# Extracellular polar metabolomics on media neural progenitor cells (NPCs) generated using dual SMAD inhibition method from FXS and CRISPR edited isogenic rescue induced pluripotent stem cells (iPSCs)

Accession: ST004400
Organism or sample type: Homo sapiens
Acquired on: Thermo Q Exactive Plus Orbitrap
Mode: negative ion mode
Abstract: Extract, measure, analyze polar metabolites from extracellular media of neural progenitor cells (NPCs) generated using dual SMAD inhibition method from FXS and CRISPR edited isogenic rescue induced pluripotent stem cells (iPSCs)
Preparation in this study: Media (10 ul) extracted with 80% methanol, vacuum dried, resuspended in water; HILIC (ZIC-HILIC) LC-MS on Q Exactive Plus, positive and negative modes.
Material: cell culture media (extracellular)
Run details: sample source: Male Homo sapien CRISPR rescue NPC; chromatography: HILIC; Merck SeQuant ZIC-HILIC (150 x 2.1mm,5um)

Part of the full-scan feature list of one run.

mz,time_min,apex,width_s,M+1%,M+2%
158.054,6.97,7.6e4,6,-,-
100.003,6.97,7.6e4,20,-,-
175.953,6.97,6.6e4,14,-,-
141.029,6.97,5.7e4,6,-,-
79.956,6.99,2.3e5,7,-,-
168.049,6.99,7.6e4,24,-,-
96.044,6.99,6.4e4,7,-,-
149.054,6.99,6.4e4,6,-,-
153.066,6.99,5.9e4,10,-,-
156.943,7.02,4.7e5,69,-,-
94.003,7.02,2.2e5,16,-,-
120.995,7.02,2.2e5,77,-,-
74.992,7.02,9.6e4,9,-,-
369.153,7.02,9.2e4,13,-,-
371.869,7.02,7.3e4,67,-,-
172.969,7.02,6.3e4,13,-,-
93.045,7.02,5.7e4,7,-,-
114.018,7.04,2.1e5,39,-,-
294.888,7.04,1.8e5,22,-,-
156.951,7.04,9.3e4,29,-,-
134.017,7.04,9.2e4,10,-,-
94.040,7.04,8.5e4,10,-,-
298.130,7.04,8.3e4,10,-,-
84.019,7.04,8.1e4,7,-,-
137.046,7.04,7.7e4,17,-,-
123.030,7.04,7.5e4,14,-,-
158.126,7.04,6.3e4,6,-,-
75.961,7.04,5.5e4,9,-,-
111.044,7.04,5.4e4,6,-,-
342.120,7.05,4.3e5,10,18,-
293.891,7.05,2.8e5,29,-,-
370.869,7.06,2.7e5,66,-,-
311.902,7.06,1.9e5,29,-,-
165.018,7.06,1.6e5,67,-,-
137.986,7.06,1.5e5,26,-,-
103.002,7.06,1.2e5,44,-,-
148.014,7.06,1.2e5,70,-,-
222.098,7.06,8.0e4,6,-,-
234.933,7.06,6.9e4,13,-,-
107.049,7.06,6.7e4,13,-,-
155.946,7.09,6.8e5,67,-,-
194.939,7.09,3.5e5,23,-,-
90.970,7.09,3.2e5,90,-,-
124.006,7.09,1.4e5,56,-,-
207.051,7.09,1.4e5,23,-,-
195.905,7.09,7.7e4,9,-,-
118.050,7.09,5.5e4,11,-,-
247.094,7.09,8.0e4,10,-,-
183.067,7.11,2.3e5,47,-,-
212.094,7.11,2.0e5,19,-,-
96.008,7.11,1.8e5,108,-,-
132.019,7.11,1.6e5,46,-,-
178.061,7.11,1.6e5,69,-,-
147.030,7.11,1.5e5,21,-,-
167.057,7.11,1.4e5,90,-,-
222.077,7.11,1.3e5,12,-,-
185.046,7.11,1.2e5,9,-,-
115.014,7.11,1.1e5,14,-,-
212.057,7.11,1.1e5,11,-,-
72.992,7.11,1.1e5,80,-,-
153.030,7.11,1.1e5,51,-,-
115.029,7.11,1.0e5,10,-,-
227.068,7.11,9.2e4,4,-,-
231.100,7.11,7.0e4,4,-,-
154.959,7.11,6.5e4,16,-,-
192.077,7.11,5.6e4,7,-,-
239.003,7.12,5.8e4,10,-,-
200.056,7.14,3.9e5,11,-,-
154.061,7.14,1.2e5,44,-,-
174.022,7.14,7.1e4,17,-,-
162.959,7.14,7.1e4,17,-,-
250.948,7.14,6.9e4,17,-,-
386.973,7.14,1.6e5,10,16,9
154.050,7.16,6.5e4,13,-,-
179.034,7.16,6.2e4,10,-,-
272.078,7.16,6.1e4,10,-,-
164.038,7.18,5.0e5,9,-,-
94.976,7.18,1.9e5,10,-,-
312.899,7.18,1.5e5,27,-,-
94.991,7.18,1.3e5,6,-,-
123.901,7.18,1.2e5,26,-,-
167.020,7.18,1.1e5,11,-,-
338.004,7.18,1.0e5,9,-,-
170.081,7.18,6.7e4,26,-,-
190.062,7.18,6.6e4,11,-,-
220.083,7.18,6.6e4,13,-,-
136.050,7.21,5.7e5,30,-,-
133.051,7.21,5.6e5,6,-,-
156.056,7.21,1.8e5,27,-,-
147.055,7.21,1.0e5,23,-,-
172.070,7.21,7.8e4,7,-,-
141.066,7.21,5.6e4,7,-,-
204.088,7.23,1.6e5,34,-,-
215.093,7.23,9.2e4,6,-,-
442.867,7.23,6.9e4,9,21,54
346.879,7.25,1.1e5,10,-,-
245.114,7.25,8.4e4,16,-,-
154.086,7.25,7.0e4,24,-,-
288.916,7.25,5.6e4,7,-,-
410.837,7.26,6.6e4,11,20,-
